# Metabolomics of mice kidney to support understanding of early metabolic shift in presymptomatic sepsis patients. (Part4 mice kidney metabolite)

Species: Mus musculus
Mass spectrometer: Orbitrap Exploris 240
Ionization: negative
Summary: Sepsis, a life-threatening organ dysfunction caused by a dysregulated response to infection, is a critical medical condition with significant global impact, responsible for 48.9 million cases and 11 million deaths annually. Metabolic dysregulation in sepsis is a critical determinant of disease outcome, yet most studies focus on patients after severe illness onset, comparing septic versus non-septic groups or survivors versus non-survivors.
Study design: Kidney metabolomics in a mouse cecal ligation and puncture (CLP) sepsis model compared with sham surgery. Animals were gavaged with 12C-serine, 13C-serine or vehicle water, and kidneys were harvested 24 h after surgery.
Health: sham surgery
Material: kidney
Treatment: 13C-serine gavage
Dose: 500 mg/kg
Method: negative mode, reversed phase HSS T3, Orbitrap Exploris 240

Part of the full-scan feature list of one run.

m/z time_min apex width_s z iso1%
209.067 1.31 2.1e5 4 - -
220.083 1.31 2.0e5 3 - -
116.047 1.31 1.9e5 3 - -
87.009 1.31 1.8e5 3 - -
293.049 1.31 1.0e5 2 - -
115.004 1.31 1.0e5 4 - -
178.880 1.31 9.1e4 2 - -
187.038 1.31 8.9e4 2 - -
237.883 1.31 7.8e4 2 - -
99.009 1.31 7.8e4 5 - -
239.881 1.31 6.5e4 2 - -
180.974 1.31 4.7e4 3 - -
275.002 1.32 3.2e5 3 - -
244.141 1.32 1.8e5 3 - -
162.982 1.32 1.8e5 22 - -
159.869 1.32 1.6e5 3 - -
367.101 1.32 1.5e5 5 - -
266.088 1.32 9.6e4 5 - -
102.934 1.32 6.7e4 38 - -
129.019 1.32 5.4e4 4 - -
335.075 1.33 2.2e5 5 - -
189.940 1.33 2.1e5 4 - -
474.151 1.33 1.9e5 2 - -
425.107 1.33 1.9e5 3 - -
203.087 1.33 1.2e5 3 - -
138.860 1.33 6.7e4 7 - -
224.804 1.33 6.4e4 3 - -
90.028 1.33 5.6e4 9 - -
191.020 1.34 2.7e5 3 - -
233.929 1.34 2.7e5 3 - -
175.942 1.34 2.4e5 4 - -
141.936 1.34 2.3e5 3 - -
393.033 1.34 2.2e5 3 - -
116.929 1.34 2.2e5 8 - -
186.934 1.34 2.0e5 3 - -
283.939 1.34 1.9e5 5 - -
361.010 1.34 1.9e5 3 - -
175.072 1.34 1.7e5 4 - -
129.936 1.34 1.7e5 4 - -
267.945 1.34 1.6e5 3 - -
216.099 1.34 1.4e5 3 - -
284.919 1.34 1.3e5 3 - -
282.999 1.34 1.1e5 3 - -
201.071 1.34 1.1e5 4 1 22
253.009 1.34 8.6e4 4 - -
379.065 1.34 7.8e4 3 - -
203.074 1.34 7.3e4 4 - -
303.922 1.34 6.9e4 3 - -
158.931 1.34 6.5e4 3 - -
145.941 1.34 5.1e4 49 - -
144.952 1.34 4.6e4 3 - -
205.035 1.34 4.3e4 3 - -
423.963 1.35 3.2e5 3 1 44
345.863 1.35 3.0e5 3 - -
110.976 1.35 2.6e5 3 - -
503.176 1.35 1.9e5 3 - -
581.039 1.35 1.8e5 3 - -
233.078 1.35 1.8e5 3 - -
446.155 1.35 1.5e5 3 - -
282.921 1.35 1.5e5 3 - -
377.049 1.35 1.2e5 3 - -
142.944 1.35 1.1e5 4 - -
313.881 1.35 8.8e4 4 - -
307.892 1.35 6.7e4 4 - -
286.947 1.35 6.3e4 3 - -
395.009 1.35 5.2e4 4 - -
422.107 1.36 3.3e5 5 - -
157.037 1.36 2.3e5 3 - -
283.078 1.36 2.2e5 3 - -
310.895 1.36 2.1e5 3 - -
276.916 1.36 1.4e5 3 - -
312.892 1.36 1.1e5 4 - -
113.989 1.36 8.1e4 9 - -
254.986 1.36 7.6e4 5 - -
301.163 1.36 7.1e4 3 - -
117.019 1.37 1.1e5 3 - -
300.040 1.37 1.1e5 3 - -
152.120 1.39 2.9e5 3 - -
105.019 1.39 1.9e5 3 - -
263.038 1.39 9.8e4 7 - -
249.079 1.39 9.1e4 3 - -
202.084 1.39 6.2e4 3 - -
145.062 1.40 1.8e5 3 - -
246.110 1.40 1.3e5 3 - -
273.121 1.40 7.7e4 3 - -
125.873 1.40 7.2e4 3 - -
313.953 1.40 5.4e4 3 - -
263.002 1.41 2.5e5 3 - -
261.073 1.41 1.8e5 3 - -
184.986 1.41 1.6e5 3 - -
166.975 1.41 7.4e4 3 - -
172.868 1.41 6.3e4 5 - -
186.983 1.41 5.4e4 3 - -
130.999 1.41 4.4e4 3 - -
315.950 1.41 4.2e4 3 - -
126.881 1.42 1.3e5 4 - -
183.848 1.42 1.2e5 4 - -
112.988 1.42 1.1e5 5 - -
339.838 1.42 1.0e5 7 1 18
215.905 1.42 8.1e4 5 - -
185.845 1.42 8.0e4 5 - -
158.847 1.42 7.1e4 5 - -
128.878 1.42 6.5e4 5 - -
136.910 1.42 6.3e4 4 - -
217.902 1.42 4.9e4 4 - -
238.858 1.42 4.8e4 3 - -
166.833 1.42 4.1e4 5 - -
127.870 1.43 3.3e5 3 - -
205.840 1.43 3.2e5 3 - -
199.805 1.43 2.6e5 3 - -
255.822 1.43 2.3e5 3 - -
257.819 1.43 2.0e5 3 - -
219.845 1.43 2.0e5 3 - -
233.078 1.43 1.8e5 3 - -
227.895 1.43 1.7e5 3 - -
163.847 1.43 1.3e5 3 - -
221.843 1.43 1.3e5 3 - -
161.850 1.43 1.3e5 4 - -
277.904 1.43 1.3e5 3 - -
197.902 1.43 1.3e5 3 - -
209.834 1.43 1.1e5 3 - -
170.833 1.43 1.1e5 3 - -
187.861 1.43 1.1e5 3 - -
137.899 1.43 1.1e5 3 - -
170.871 1.43 8.7e4 5 - -
271.915 1.43 8.6e4 3 - -
189.858 1.43 8.5e4 3 - -
75.009 1.43 8.5e4 7 - -
229.874 1.43 8.4e4 5 - -
219.863 1.43 8.2e4 3 - -
343.995 1.43 8.2e4 26 1 13
172.830 1.43 7.7e4 3 - -
259.816 1.43 7.5e4 3 - -
168.836 1.43 7.4e4 3 - -
187.873 1.43 6.4e4 4 - -
201.802 1.43 6.1e4 5 - -
235.918 1.43 5.5e4 3 - -
180.900 1.43 5.4e4 5 - -
256.955 1.43 5.3e4 5 - -
129.867 1.43 5.2e4 3 - -
213.889 1.43 4.3e4 3 - -
147.030 1.43 4.2e4 7 - -
165.844 1.43 4.2e4 3 - -
274.859 1.43 4.1e4 6 - -
213.017 1.43 4.0e4 3 - -
302.147 1.45 2.3e5 3 1 11
133.992 1.45 1.5e5 3 - -
344.947 1.45 1.1e5 6 1 11
185.057 1.45 6.2e4 3 - -
319.000 1.45 4.6e4 4 - -
220.083 1.46 2.8e5 3 1 10
283.078 1.46 2.6e5 3 - -
219.099 1.46 2.3e5 3 - -
160.062 1.46 2.0e5 3 - -
266.088 1.46 1.4e5 3 - -
203.067 1.46 1.3e5 3 - -
249.958 1.46 1.2e5 3 - -
267.994 1.46 1.1e5 3 - -
308.971 1.46 9.8e4 3 - -
241.926 1.46 9.3e4 3 - -
406.112 1.46 9.2e4 2 - -
329.045 1.46 9.2e4 3 - -
384.072 1.46 7.8e4 4 - -
352.997 1.46 5.9e4 3 - -
363.027 1.46 5.3e4 3 - -
278.088 1.46 5.1e4 5 - -
215.997 1.46 4.5e4 3 - -
259.986 1.48 2.2e5 3 1 12
417.917 1.48 1.6e5 3 - -
324.094 1.48 1.5e5 2 - -
119.035 1.48 1.5e5 3 - -
103.004 1.48 1.2e5 3 - -
101.024 1.48 8.8e4 5 - -
300.989 1.48 6.1e4 3 - -
301.997 1.48 5.8e4 3 - -
274.105 1.48 4.7e4 3 - -
237.062 1.49 1.5e5 3 - -
317.020 1.49 7.7e4 4 - -
220.988 1.49 4.2e4 4 - -
187.019 1.50 1.8e5 3 - -
71.014 1.50 1.6e5 3 - -
131.035 1.50 1.4e5 3 - -
263.038 1.50 1.1e5 3 - -
219.009 1.50 1.1e5 3 - -
289.973 1.50 8.5e4 3 - -
277.904 1.51 2.8e5 3 - -
309.887 1.51 2.1e5 3 - -
110.958 1.51 2.0e5 3 - -
298.914 1.51 2.0e5 3 - -
183.879 1.51 1.8e5 3 - -
311.884 1.51 1.8e5 3 - -
271.915 1.51 1.6e5 3 - -
260.940 1.51 1.2e5 3 - -
185.876 1.51 1.2e5 3 - -
208.856 1.51 1.1e5 3 - -
231.968 1.51 7.5e4 3 - -
235.938 1.51 7.4e4 3 - -
180.879 1.51 6.1e4 3 - -
171.947 1.51 4.6e4 3 - -
197.808 1.52 3.2e5 3 - -
195.811 1.52 2.7e5 3 - -
183.848 1.52 2.2e5 3 - -
161.850 1.52 1.5e5 3 - -
185.845 1.52 1.5e5 3 - -
178.880 1.52 1.5e5 4 - -
257.819 1.52 1.5e5 3 - -
255.822 1.52 1.4e5 3 - -
199.805 1.52 1.4e5 3 - -
238.875 1.52 9.6e4 3 - -
228.846 1.52 8.6e4 3 - -
218.817 1.52 8.2e4 4 - -
220.814 1.52 7.3e4 5 - -
187.873 1.52 7.0e4 5 - -
230.843 1.52 6.7e4 3 - -
267.908 1.52 6.2e4 7 - -
193.877 1.52 5.3e4 7 - -
297.955 1.53 2.6e5 2 - -
197.902 1.53 1.8e5 3 - -
163.847 1.53 1.7e5 3 - -
307.984 1.53 1.5e5 2 - -
209.834 1.53 1.4e5 3 - -
271.105 1.53 1.3e5 3 1 10
219.863 1.53 8.8e4 3 - -
123.902 1.53 6.9e4 5 - -
199.899 1.53 6.1e4 5 - -
153.913 1.53 5.6e4 3 - -
189.870 1.53 5.2e4 4 - -
248.904 1.53 5.2e4 4 - -
133.907 1.53 4.4e4 6 - -
209.067 1.53 4.2e4 3 - -
213.873 1.53 4.1e4 6 - -
153.982 1.55 2.5e5 2 - -
116.929 1.55 2.3e5 5 - -
272.027 1.55 2.2e5 3 - -
100.934 1.55 2.0e5 5 - -
96.970 1.55 1.8e5 13 - -
159.078 1.55 1.1e5 3 - -
229.987 1.55 8.7e4 3 - -
203.067 1.55 8.6e4 3 - -
274.985 1.55 7.2e4 3 - -
287.136 1.55 7.0e4 3 - -
85.947 1.55 6.7e4 3 - -
233.078 1.55 6.5e4 4 - -
336.092 1.55 5.7e4 3 - -
162.893 1.55 5.5e4 3 - -
222.098 1.55 5.3e4 3 - -
173.926 1.55 5.1e4 5 - -
99.009 1.56 2.9e5 3 - -
216.099 1.56 1.7e5 3 - -
191.020 1.56 1.5e5 3 - -
129.019 1.56 1.5e5 3 - -
170.941 1.56 1.3e5 57 - -
111.009 1.56 1.1e5 4 - -
277.936 1.56 1.1e5 4 - -
142.999 1.56 9.5e4 3 - -
261.073 1.56 8.5e4 2 - -
261.025 1.56 6.8e4 2 - -
290.100 1.56 6.8e4 2 - -
85.030 1.56 4.6e4 3 - -
345.214 1.56 4.1e4 2 - -
258.075 1.56 4.0e4 3 - -
337.039 1.56 4.0e4 3 - -
315.885 1.57 2.1e5 3 - -
287.002 1.57 1.3e5 3 - -
317.881 1.57 1.3e5 2 - -
126.881 1.57 1.0e5 5 - -
170.871 1.57 9.4e4 7 - -
187.861 1.57 9.0e4 5 - -
172.868 1.57 8.6e4 3 - -
254.015 1.57 8.5e4 3 - -
229.048 1.57 8.0e4 3 - -
128.878 1.57 7.7e4 3 - -
355.009 1.57 7.4e4 3 - -
279.908 1.57 6.7e4 3 - -
136.910 1.57 6.4e4 5 - -
212.882 1.57 6.2e4 8 - -
289.937 1.57 5.9e4 3 - -
325.913 1.57 5.9e4 2 - -
208.986 1.57 5.3e4 3 - -
189.858 1.57 5.1e4 5 - -
253.131 1.58 7.6e4 3 - -
238.858 1.58 5.4e4 5 - -
215.937 1.60 1.8e5 3 - -
259.876 1.60 1.8e5 4 - -
223.900 1.60 1.3e5 4 - -
71.014 1.60 1.3e5 3 - -
177.913 1.60 1.2e5 4 - -
227.937 1.60 1.2e5 3 - -
222.910 1.60 1.2e5 4 - -
159.011 1.60 8.6e4 4 - -
171.947 1.60 7.7e4 3 - -
232.939 1.60 7.4e4 4 - -
390.870 1.60 7.3e4 4 1 15
299.919 1.60 5.4e4 8 - -
183.947 1.60 4.8e4 4 - -
125.018 1.61 1.5e5 4 - -
119.035 1.61 1.2e5 4 - -
228.081 1.61 7.9e4 4 - -
224.907 1.61 4.4e4 4 - -
275.088 1.63 1.7e5 3 1 13
339.838 1.63 1.1e5 6 - -
207.051 1.63 1.0e5 3 - -
245.126 1.63 6.2e4 3 - -
387.114 1.63 4.1e4 5 - -
123.902 1.64 6.1e4 3 - -
189.858 1.64 4.6e4 4 - -
219.845 1.65 2.3e5 12 - -
221.842 1.65 1.5e5 12 - -
116.929 1.66 1.9e5 5 - -
255.822 1.66 1.5e5 12 - -
257.819 1.66 1.5e5 12 - -
163.847 1.67 2.6e5 10 - -
197.808 1.67 2.3e5 12 - -
195.811 1.67 1.8e5 12 - -
199.805 1.67 1.1e5 11 - -
287.926 1.67 9.5e4 4 - -
228.846 1.67 7.7e4 10 - -
289.923 1.67 7.1e4 3 - -
230.843 1.67 6.2e4 10 - -
317.937 1.67 5.5e4 2 - -
251.949 1.67 5.3e4 3 - -
134.895 1.67 4.4e4 8 - -
285.853 1.67 4.2e4 10 - -
161.850 1.69 2.5e5 10 - -
209.834 1.69 2.1e5 10 - -
123.878 1.69 9.1e4 11 - -
141.913 1.69 5.5e4 25 - -
169.907 1.69 5.1e4 11 - -
145.881 1.69 4.2e4 11 - -
179.842 1.69 4.1e4 12 - -
301.152 1.70 8.6e4 4 - -
129.936 1.72 2.7e5 11 - -
219.863 1.72 1.6e5 10 - -
144.923 1.72 1.6e5 5 - -
129.867 1.72 1.3e5 11 - -
173.926 1.72 1.2e5 10 - -
189.871 1.72 1.2e5 10 - -
165.844 1.72 1.1e5 10 - -
119.908 1.72 1.0e5 5 - -
283.856 1.72 9.1e4 10 - -
265.890 1.72 7.9e4 10 - -
270.911 1.72 6.3e4 3 - -
101.934 1.72 5.6e4 5 - -
210.879 1.72 5.5e4 10 - -
157.863 1.72 4.8e4 11 - -
115.921 1.72 4.8e4 5 - -
272.908 1.72 4.6e4 3 - -
227.937 1.72 4.5e4 5 - -
163.897 1.72 4.3e4 6 - -
229.874 1.75 1.6e5 12 - -
145.014 1.75 5.9e4 6 - -
269.879 1.75 4.2e4 6 - -
656.715 1.75 4.0e4 8 1 41
187.874 1.76 1.6e5 10 - -
199.899 1.76 1.5e5 10 - -
201.136 1.76 1.3e5 4 - -
238.875 1.76 1.2e5 10 - -
153.913 1.76 1.2e5 10 - -
213.873 1.76 8.8e4 10 - -
148.879 1.76 8.7e4 12 - -
133.907 1.76 7.9e4 25 - -
143.884 1.76 7.4e4 10 - -
275.918 1.76 7.4e4 10 - -
91.912 1.76 6.5e4 11 - -
265.851 1.76 5.4e4 12 - -
252.916 1.76 4.7e4 10 - -
242.887 1.76 4.6e4 10 - -
240.872 1.76 4.2e4 12 - -
179.936 1.77 1.1e5 26 - -
307.856 1.77 1.0e5 11 - -
465.787 1.77 8.9e4 10 - -
293.885 1.77 8.5e4 11 - -
248.904 1.77 7.9e4 10 - -
102.934 1.77 6.7e4 8 - -
220.909 1.77 5.3e4 10 - -
494.790 1.77 5.0e4 10 - -
103.920 1.77 4.4e4 10 - -
463.794 1.77 4.3e4 9 - -
163.941 1.78 1.6e5 11 - -
230.115 1.78 1.5e5 4 - -
511.792 1.78 9.5e4 10 - -
231.871 1.78 5.8e4 12 - -
352.853 1.78 5.4e4 10 - -
344.866 1.78 4.3e4 31 - -
496.790 1.78 4.1e4 10 1 28
338.859 1.78 4.0e4 13 - -
254.982 1.80 2.8e5 4 - -
261.109 1.80 7.3e4 4 - -
348.859 1.81 1.8e5 32 - -
227.115 1.81 9.7e4 4 - -
358.210 1.81 5.6e4 4 - -
240.937 1.82 2.2e5 5 - -
328.982 1.82 2.1e5 5 - -
232.931 1.82 1.3e5 10 - -
251.115 1.82 1.3e5 3 - -
242.934 1.82 1.3e5 5 - -
143.935 1.82 1.3e5 17 - -
223.109 1.82 1.2e5 3 - -
582.866 1.82 1.1e5 5 1 30
188.941 1.82 1.1e5 10 1 14
